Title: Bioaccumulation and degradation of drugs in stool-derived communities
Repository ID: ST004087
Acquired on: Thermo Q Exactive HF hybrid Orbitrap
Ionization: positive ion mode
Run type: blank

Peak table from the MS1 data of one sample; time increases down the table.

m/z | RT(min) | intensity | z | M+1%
215.016 | 3.07 | 1.2e5 | - | -
226.082 | 3.07 | 1.1e5 | - | -
152.111 | 3.07 | 6.9e4 | - | -
156.593 | 3.07 | 6.5e4 | - | -
141.066 | 3.07 | 5.1e4 | - | -
313.879 | 3.07 | 4.7e4 | - | -
142.590 | 3.07 | 4.7e4 | - | -
104.053 | 3.07 | 4.4e4 | - | -
151.112 | 3.07 | 4.3e4 | - | -
312.654 | 3.08 | 8.6e4 | - | -
291.897 | 3.08 | 8.3e4 | - | -
261.908 | 3.08 | 7.0e4 | - | -
338.342 | 3.08 | 6.9e4 | - | -
140.962 | 3.08 | 5.8e4 | - | -
170.027 | 3.08 | 5.0e4 | - | -
213.160 | 3.08 | 4.3e4 | - | -
234.947 | 3.09 | 2.2e5 | - | -
166.114 | 3.09 | 2.2e5 | - | -
216.632 | 3.09 | 5.9e4 | - | -
334.872 | 3.09 | 5.7e4 | - | -
120.091 | 3.09 | 4.9e4 | - | -
202.635 | 3.09 | 4.8e4 | - | -
123.081 | 3.09 | 4.5e4 | - | -
404.249 | 3.09 | 3.6e4 | - | -
303.214 | 3.10 | 3.3e5 | 1 | 11
91.055 | 3.10 | 1.9e5 | - | -
485.973 | 3.10 | 8.7e4 | 3 | 81
187.629 | 3.10 | 6.5e4 | - | -
223.135 | 3.10 | 4.4e4 | - | -
275.208 | 3.10 | 3.5e5 | 1 | 16
214.070 | 3.10 | 1.3e5 | - | -
322.175 | 3.10 | 1.2e5 | - | -
308.218 | 3.10 | 9.2e4 | - | -
357.693 | 3.10 | 6.2e4 | - | -
291.308 | 3.10 | 5.1e4 | - | -
273.648 | 3.10 | 4.7e4 | - | -
266.658 | 3.11 | 1.0e5 | - | -
216.139 | 3.11 | 8.9e4 | - | -
532.309 | 3.11 | 4.1e4 | - | -
151.035 | 3.12 | 4.3e5 | - | -
110.009 | 3.12 | 9.3e4 | - | -
296.965 | 3.12 | 6.6e4 | - | -
214.146 | 3.12 | 2.3e5 | - | -
214.029 | 3.12 | 1.4e5 | - | -
220.640 | 3.12 | 9.7e4 | - | -
153.033 | 3.12 | 6.9e4 | - | -
160.181 | 3.12 | 6.7e4 | - | -
157.974 | 3.12 | 5.9e4 | - | -
253.180 | 3.12 | 4.1e4 | - | -
153.066 | 3.12 | 3.3e4 | - | -
188.107 | 3.12 | 3.2e4 | - | -
140.071 | 3.12 | 3.0e4 | - | -
214.100 | 3.13 | 3.6e5 | - | -
216.158 | 3.13 | 9.2e4 | - | -
230.161 | 3.13 | 6.0e4 | - | -
206.637 | 3.13 | 5.8e4 | - | -
152.071 | 3.13 | 4.1e4 | - | -
235.169 | 3.13 | 3.4e4 | - | -
118.069 | 3.14 | 4.6e4 | - | -
380.235 | 3.14 | 6.7e5 | 2 | 43
128.019 | 3.14 | 1.0e5 | - | -
386.239 | 3.14 | 6.1e4 | - | -
153.091 | 3.14 | 5.8e4 | - | -
230.140 | 3.14 | 5.7e4 | - | -
439.253 | 3.14 | 5.6e4 | - | -
196.156 | 3.14 | 5.5e4 | - | -
332.860 | 3.14 | 4.6e4 | - | -
196.186 | 3.14 | 4.3e4 | - | -
88.112 | 3.15 | 5.9e5 | - | -
97.969 | 3.15 | 2.2e5 | - | -
214.109 | 3.15 | 1.4e5 | - | -
444.264 | 3.15 | 1.4e5 | 2 | 48
139.963 | 3.15 | 1.3e5 | - | -
211.941 | 3.15 | 8.5e4 | - | -
169.122 | 3.15 | 5.2e4 | - | -
255.939 | 3.15 | 5.1e4 | - | -
332.934 | 3.15 | 4.7e4 | - | -
231.218 | 3.15 | 3.8e4 | - | -
160.097 | 3.15 | 3.4e4 | - | -
284.484 | 3.16 | 4.7e5 | 3 | 52
287.889 | 3.16 | 2.7e5 | - | -
453.183 | 3.16 | 1.0e5 | 2 | 66
220.891 | 3.16 | 8.6e4 | - | -
330.916 | 3.16 | 5.9e4 | - | -
299.913 | 3.16 | 5.2e4 | - | -
252.181 | 3.16 | 4.2e4 | - | -
154.086 | 3.16 | 3.8e4 | - | -
198.177 | 3.16 | 1.5e5 | - | -
417.664 | 3.16 | 1.2e5 | 2 | 70
293.196 | 3.16 | 4.3e4 | - | -
359.819 | 3.16 | 4.2e4 | - | -
236.113 | 3.16 | 4.0e4 | - | -
86.060 | 3.17 | 5.5e5 | - | -
125.986 | 3.17 | 4.0e5 | - | -
196.161 | 3.17 | 1.1e5 | - | -
196.119 | 3.17 | 8.2e4 | - | -
326.920 | 3.17 | 5.2e4 | - | -
174.953 | 3.17 | 4.9e4 | - | -
165.091 | 3.17 | 3.8e4 | - | -
260.805 | 3.18 | 5.0e5 | 3 | 37
285.153 | 3.18 | 8.2e4 | - | -
314.850 | 3.18 | 8.2e4 | - | -
132.108 | 3.18 | 7.9e4 | - | -
169.046 | 3.18 | 5.7e4 | - | -
138.055 | 3.18 | 4.5e4 | - | -
167.082 | 3.18 | 4.0e4 | - | -
236.957 | 3.18 | 3.7e4 | - | -
159.969 | 3.19 | 7.5e5 | - | -
113.964 | 3.19 | 5.8e5 | - | -
193.930 | 3.19 | 1.8e5 | - | -
305.900 | 3.19 | 1.5e5 | - | -
355.876 | 3.19 | 1.5e5 | - | -
401.695 | 3.19 | 7.0e4 | - | -
392.884 | 3.19 | 5.5e4 | - | -
141.066 | 3.19 | 3.9e4 | - | -
218.139 | 3.19 | 3.8e4 | - | -
212.149 | 3.19 | 3.4e4 | - | -
339.860 | 3.19 | 8.8e4 | - | -
186.185 | 3.19 | 4.6e4 | - | -
232.114 | 3.19 | 4.0e4 | - | -
181.122 | 3.19 | 3.8e4 | - | -
233.079 | 3.20 | 4.6e4 | - | -
382.837 | 3.20 | 4.4e4 | - | -
475.600 | 3.21 | 5.6e4 | - | -
148.097 | 3.21 | 5.0e4 | - | -
286.855 | 3.21 | 3.0e4 | - | -
214.036 | 3.21 | 1.1e5 | - | -
127.075 | 3.21 | 4.5e4 | - | -
229.155 | 3.21 | 4.2e4 | - | -
328.915 | 3.22 | 2.8e5 | - | -
197.167 | 3.22 | 6.1e4 | - | -
236.907 | 3.22 | 6.0e4 | - | -
310.222 | 3.22 | 4.3e4 | - | -
120.091 | 3.22 | 3.5e4 | - | -
123.092 | 3.22 | 3.3e4 | - | -
77.040 | 3.23 | 2.2e5 | - | -
214.114 | 3.23 | 6.3e4 | - | -
73.065 | 3.23 | 4.6e4 | - | -
235.169 | 3.23 | 4.5e4 | - | -
327.881 | 3.23 | 4.5e4 | - | -
251.000 | 3.23 | 4.1e4 | - | -
151.112 | 3.23 | 3.6e4 | - | -
171.076 | 3.23 | 3.2e4 | - | -
193.974 | 3.23 | 7.2e4 | - | -
230.890 | 3.23 | 5.5e4 | - | -
184.003 | 3.23 | 4.5e4 | - | -
60.058 | 3.23 | 4.1e4 | - | -
124.059 | 3.23 | 3.7e4 | - | -
183.113 | 3.23 | 3.7e4 | - | -
177.127 | 3.23 | 3.5e4 | - | -
132.097 | 3.24 | 8.3e4 | - | -
380.887 | 3.24 | 7.0e4 | - | -
417.847 | 3.24 | 6.8e4 | - | -
196.155 | 3.24 | 6.3e4 | - | -
248.901 | 3.24 | 5.9e4 | - | -
255.944 | 3.24 | 5.1e4 | - | -
165.102 | 3.24 | 4.3e4 | - | -
204.123 | 3.24 | 3.8e4 | - | -
221.153 | 3.24 | 3.6e4 | - | -
152.947 | 3.25 | 8.3e4 | - | -
195.088 | 3.25 | 7.6e4 | - | -
323.888 | 3.25 | 7.5e4 | - | -
94.065 | 3.25 | 5.9e4 | - | -
253.180 | 3.25 | 5.3e4 | - | -
276.897 | 3.25 | 4.1e4 | - | -
122.060 | 3.25 | 3.6e4 | - | -
339.904 | 3.26 | 8.7e4 | - | -
350.849 | 3.26 | 7.0e4 | - | -
366.865 | 3.26 | 6.8e4 | - | -
142.997 | 3.26 | 6.1e4 | - | -
126.990 | 3.26 | 5.6e4 | - | -
181.134 | 3.26 | 5.5e4 | - | -
251.128 | 3.26 | 4.8e4 | - | -
273.955 | 3.26 | 4.2e4 | - | -
97.992 | 3.26 | 4.1e4 | - | -
298.969 | 3.26 | 3.9e4 | - | -
69.045 | 3.26 | 5.9e4 | - | -
174.953 | 3.26 | 5.2e4 | - | -
322.175 | 3.26 | 4.8e4 | - | -
119.085 | 3.26 | 4.4e4 | - | -
233.122 | 3.26 | 4.1e4 | - | -
131.090 | 3.26 | 4.0e4 | - | -
211.062 | 3.26 | 4.0e4 | - | -
139.112 | 3.26 | 3.7e4 | - | -
150.063 | 3.26 | 3.4e4 | - | -
203.223 | 3.27 | 5.1e5 | 1 | 14
84.960 | 3.27 | 3.4e5 | - | -
298.877 | 3.27 | 1.2e5 | - | -
196.119 | 3.27 | 8.6e4 | - | -
214.067 | 3.27 | 7.7e4 | - | -
143.959 | 3.27 | 5.5e4 | - | -
183.101 | 3.27 | 4.9e4 | - | -
112.051 | 3.27 | 4.9e4 | - | -
85.085 | 3.27 | 4.5e4 | - | -
140.962 | 3.27 | 4.1e4 | - | -
185.023 | 3.28 | 1.6e5 | - | -
218.984 | 3.28 | 1.1e5 | - | -
220.934 | 3.28 | 6.5e4 | - | -
135.080 | 3.28 | 6.4e4 | - | -
195.968 | 3.28 | 5.4e4 | - | -
170.958 | 3.28 | 4.1e4 | - | -
188.107 | 3.28 | 4.0e4 | - | -
213.124 | 3.28 | 3.5e4 | - | -
261.110 | 3.28 | 2.7e4 | - | -
312.943 | 3.28 | 1.3e5 | - | -
132.109 | 3.28 | 1.0e5 | - | -
112.040 | 3.28 | 4.6e4 | - | -
238.165 | 3.28 | 4.5e4 | - | -
208.190 | 3.28 | 4.3e4 | - | -
234.115 | 3.28 | 3.9e4 | - | -
214.080 | 3.29 | 3.3e5 | - | -
214.033 | 3.29 | 2.4e5 | - | -
339.069 | 3.29 | 5.1e4 | - | -
236.113 | 3.29 | 4.8e4 | - | -
171.102 | 3.29 | 4.7e4 | - | -
152.071 | 3.29 | 4.0e4 | - | -
249.206 | 3.29 | 3.7e4 | - | -
318.887 | 3.29 | 3.3e4 | - | -
271.916 | 3.30 | 2.9e5 | - | -
236.072 | 3.30 | 1.3e5 | - | -
235.169 | 3.30 | 5.2e4 | - | -
131.118 | 3.30 | 4.8e4 | - | -
536.165 | 3.30 | 4.4e4 | - | -
160.097 | 3.30 | 4.4e4 | - | -
145.050 | 3.30 | 4.3e4 | - | -
143.997 | 3.30 | 3.7e5 | - | -
289.927 | 3.30 | 1.2e5 | - | -
160.023 | 3.30 | 8.6e4 | - | -
214.117 | 3.30 | 7.0e4 | - | -
119.085 | 3.30 | 5.4e4 | - | -
217.098 | 3.30 | 4.2e4 | - | -
140.071 | 3.30 | 3.9e4 | - | -
356.280 | 3.30 | 3.6e4 | - | -
132.108 | 3.31 | 8.6e4 | - | -
151.087 | 3.31 | 5.2e4 | - | -
127.039 | 3.31 | 4.8e4 | - | -
288.921 | 3.31 | 3.7e4 | - | -
127.075 | 3.31 | 3.6e4 | - | -
168.138 | 3.31 | 3.2e4 | - | -
169.097 | 3.32 | 1.0e5 | - | -
196.220 | 3.32 | 6.6e4 | - | -
212.149 | 3.32 | 4.4e4 | - | -
113.060 | 3.32 | 3.6e4 | - | -
79.009 | 3.32 | 8.1e4 | - | -
310.222 | 3.32 | 5.8e4 | - | -
219.157 | 3.32 | 5.1e4 | - | -
157.097 | 3.32 | 4.8e4 | - | -
177.112 | 3.32 | 4.1e4 | - | -
102.055 | 3.33 | 4.9e5 | - | -
111.044 | 3.33 | 5.6e4 | - | -
252.045 | 3.33 | 5.2e4 | - | -
167.081 | 3.33 | 4.8e4 | - | -
123.117 | 3.33 | 4.0e4 | - | -
199.988 | 3.33 | 3.4e4 | - | -
214.150 | 3.34 | 2.3e5 | - | -
214.113 | 3.34 | 8.3e4 | - | -
87.064 | 3.34 | 5.2e4 | - | -
99.531 | 3.34 | 4.5e4 | - | -
81.017 | 3.35 | 6.3e5 | - | -
214.099 | 3.35 | 4.1e5 | - | -
124.097 | 3.35 | 8.0e4 | - | -
181.097 | 3.35 | 5.4e4 | - | -
109.076 | 3.35 | 1.4e5 | - | -
159.030 | 3.35 | 1.2e5 | - | -
132.108 | 3.35 | 8.8e4 | - | -
197.167 | 3.35 | 6.2e4 | - | -
190.979 | 3.35 | 5.0e4 | - | -
149.953 | 3.35 | 5.0e4 | - | -
173.081 | 3.35 | 4.4e4 | - | -
111.969 | 3.35 | 4.0e4 | - | -
74.061 | 3.36 | 5.0e5 | - | -
242.983 | 3.36 | 2.6e5 | - | -
272.008 | 3.36 | 5.5e4 | - | -
77.040 | 3.37 | 2.9e5 | - | -
214.146 | 3.37 | 2.9e5 | - | -
80.025 | 3.37 | 2.9e5 | - | -
462.146 | 3.37 | 5.8e4 | - | -
125.107 | 3.37 | 5.7e4 | - | -
170.027 | 3.37 | 5.6e4 | - | -
183.113 | 3.37 | 4.0e4 | - | -
131.090 | 3.37 | 4.0e4 | - | -
95.049 | 3.37 | 6.7e5 | 1 | 12
214.102 | 3.37 | 4.2e5 | - | -
214.074 | 3.37 | 2.2e5 | - | -
196.180 | 3.37 | 1.2e5 | - | -
158.961 | 3.37 | 7.3e4 | - | -
63.998 | 3.37 | 7.1e4 | - | -
177.958 | 3.37 | 6.8e4 | - | -
196.155 | 3.37 | 5.8e4 | - | -
143.107 | 3.37 | 5.6e4 | - | -
129.053 | 3.37 | 5.1e4 | - | -
274.122 | 3.37 | 4.9e4 | - | -
72.082 | 3.37 | 4.3e4 | - | -
296.207 | 3.37 | 3.7e4 | - | -
131.974 | 3.38 | 7.8e4 | - | -
113.108 | 3.38 | 5.4e4 | - | -
92.037 | 3.38 | 3.8e4 | - | -
84.081 | 3.39 | 4.6e5 | - | -
80.021 | 3.39 | 1.1e5 | - | -
117.091 | 3.39 | 8.6e4 | - | -
152.128 | 3.39 | 6.0e4 | - | -
152.071 | 3.39 | 4.7e4 | - | -
86.060 | 3.39 | 7.4e5 | - | -
221.153 | 3.39 | 6.0e4 | - | -
251.000 | 3.39 | 4.5e4 | - | -
198.133 | 3.39 | 4.5e4 | - | -
107.049 | 3.39 | 3.9e4 | - | -
132.094 | 3.39 | 3.8e4 | - | -
236.149 | 3.39 | 3.3e4 | - | -
214.105 | 3.40 | 2.1e5 | - | -
214.070 | 3.40 | 1.9e5 | - | -
253.180 | 3.40 | 6.4e4 | - | -
213.160 | 3.40 | 5.3e4 | - | -
172.097 | 3.40 | 5.2e4 | - | -
336.923 | 3.40 | 4.4e4 | - | -
343.154 | 3.40 | 4.0e4 | - | -
291.951 | 3.40 | 4.0e4 | - | -
145.122 | 3.41 | 5.7e4 | - | -
236.113 | 3.41 | 4.7e4 | - | -
213.077 | 3.41 | 4.6e4 | - | -
204.123 | 3.41 | 4.4e4 | - | -
99.044 | 3.41 | 4.0e4 | - | -
165.102 | 3.41 | 3.5e4 | - | -
238.165 | 3.41 | 3.1e4 | - | -
159.157 | 3.41 | 3.1e4 | - | -
132.096 | 3.41 | 8.5e4 | - | -
132.075 | 3.41 | 5.8e4 | - | -
111.044 | 3.41 | 5.1e4 | - | -
133.079 | 3.41 | 4.6e4 | - | -
128.019 | 3.41 | 3.9e4 | - | -
99.092 | 3.42 | 5.3e4 | - | -
150.063 | 3.42 | 4.7e4 | - | -
268.104 | 3.42 | 4.4e4 | - | -
385.351 | 3.43 | 5.9e4 | - | -
88.022 | 3.43 | 5.2e4 | - | -
112.039 | 3.43 | 3.5e4 | - | -
141.983 | 3.43 | 3.1e4 | - | -
91.055 | 3.44 | 2.3e5 | - | -
60.081 | 3.44 | 6.9e4 | - | -
344.930 | 3.44 | 6.2e4 | - | -
203.139 | 3.44 | 5.0e4 | - | -
129.074 | 3.44 | 4.9e4 | - | -
179.143 | 3.44 | 4.6e4 | - | -
315.149 | 3.44 | 4.3e4 | - | -
178.035 | 3.44 | 4.2e4 | - | -
177.112 | 3.44 | 3.9e4 | - | -
128.144 | 3.44 | 3.7e4 | - | -
139.112 | 3.44 | 3.6e4 | - | -
214.032 | 3.44 | 2.4e5 | - | -
215.016 | 3.44 | 1.4e5 | - | -
167.107 | 3.44 | 5.6e4 | - | -
135.081 | 3.44 | 5.3e4 | - | -
130.967 | 3.44 | 4.9e4 | - | -
249.185 | 3.44 | 4.7e4 | - | -
293.196 | 3.44 | 4.4e4 | - | -
165.091 | 3.44 | 4.1e4 | - | -
396.903 | 3.44 | 3.9e4 | - | -
226.975 | 3.44 | 3.2e4 | - | -
171.102 | 3.45 | 6.0e4 | - | -
181.122 | 3.45 | 6.0e4 | - | -
406.329 | 3.45 | 5.1e4 | - | -
212.149 | 3.45 | 3.7e4 | - | -
177.055 | 3.46 | 7.6e4 | - | -
153.091 | 3.46 | 5.9e4 | - | -
169.086 | 3.46 | 5.2e4 | - | -
122.060 | 3.46 | 5.1e4 | - | -
140.107 | 3.46 | 4.9e4 | - | -
188.107 | 3.46 | 4.7e4 | - | -
195.113 | 3.46 | 4.5e4 | - | -
126.075 | 3.46 | 4.2e4 | - | -
88.112 | 3.46 | 5.6e5 | - | -
167.118 | 3.46 | 5.7e4 | - | -
196.184 | 3.46 | 5.4e4 | - | -
119.086 | 3.46 | 4.7e4 | - | -
184.003 | 3.46 | 4.7e4 | - | -
232.113 | 3.46 | 4.6e4 | - | -
157.097 | 3.46 | 4.4e4 | - | -
120.091 | 3.46 | 4.2e4 | - | -
190.123 | 3.46 | 4.0e4 | - | -
89.060 | 3.47 | 6.4e5 | - | -
213.214 | 3.47 | 8.8e4 | - | -
339.345 | 3.47 | 6.4e4 | - | -
197.167 | 3.47 | 5.6e4 | - | -
332.933 | 3.47 | 5.0e4 | - | -
119.084 | 3.47 | 4.4e4 | - | -
253.962 | 3.47 | 3.4e4 | - | -
344.035 | 3.47 | 3.3e4 | - | -
214.080 | 3.48 | 3.0e5 | - | -
198.177 | 3.48 | 1.7e5 | - | -
148.097 | 3.48 | 5.0e4 | - | -
181.097 | 3.48 | 4.8e4 | - | -
160.097 | 3.48 | 4.4e4 | - | -
211.062 | 3.48 | 4.4e4 | - | -
183.113 | 3.48 | 3.9e4 | - | -
236.907 | 3.48 | 6.4e4 | - | -
252.181 | 3.48 | 6.1e4 | - | -
385.957 | 3.48 | 5.5e4 | - | -
209.154 | 3.48 | 5.4e4 | - | -
330.916 | 3.48 | 4.4e4 | - | -
327.882 | 3.48 | 4.3e4 | - | -
